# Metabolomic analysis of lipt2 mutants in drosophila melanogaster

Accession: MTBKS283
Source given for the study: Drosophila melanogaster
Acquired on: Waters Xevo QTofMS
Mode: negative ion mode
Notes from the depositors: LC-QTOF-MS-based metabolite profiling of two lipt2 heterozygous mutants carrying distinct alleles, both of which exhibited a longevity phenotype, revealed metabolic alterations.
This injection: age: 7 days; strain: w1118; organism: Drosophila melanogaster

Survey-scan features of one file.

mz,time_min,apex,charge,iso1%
732.487,15.10,3.3e1,-,-
721.504,15.10,1.9e1,-,-
833.519,15.11,3.1e2,1,46
758.497,15.11,1.4e2,-,-
198.862,15.13,2.8e1,-,-
232.865,15.13,2.7e1,-,-
230.869,15.14,3.5e2,-,-
200.859,15.14,3.4e2,1,24
845.434,15.14,1.1e2,-,-
859.540,15.15,2.0e2,-,-
771.519,15.16,9.2e2,1,50
745.504,15.16,6.9e2,1,43
495.306,15.16,3.1e2,1,32
861.539,15.16,6.9e1,-,-
100.933,15.17,2.1e3,1,11
130.944,15.17,1.7e3,1,14
459.327,15.17,3.4e2,1,37
784.516,15.17,2.0e2,-,-
479.355,15.17,1.2e2,1,26
98.940,15.17,1.1e2,-,-
199.169,15.17,1.0e2,-,-
128.951,15.17,9.8e1,-,-
699.483,15.17,8.4e1,-,-
522.327,15.17,6.6e1,-,-
451.355,15.17,5.7e1,-,-
492.353,15.17,5.0e1,-,-
284.269,15.17,4.3e1,-,-
280.238,15.17,2.1e1,-,-
61.989,15.17,1.6e1,-,-
89.025,15.18,4.5e1,-,-
831.445,15.18,2.0e1,1,80
493.355,15.20,4.8e2,1,37
460.326,15.20,5.0e1,-,-
612.389,15.20,3.3e1,-,-
835.535,15.23,3.9e1,1,67
527.400,15.23,2.3e1,-,-
761.507,15.23,2.1e1,-,-
746.502,15.23,1.7e1,-,-
281.247,15.25,4.1e1,-,-
734.493,15.27,1.8e1,-,-
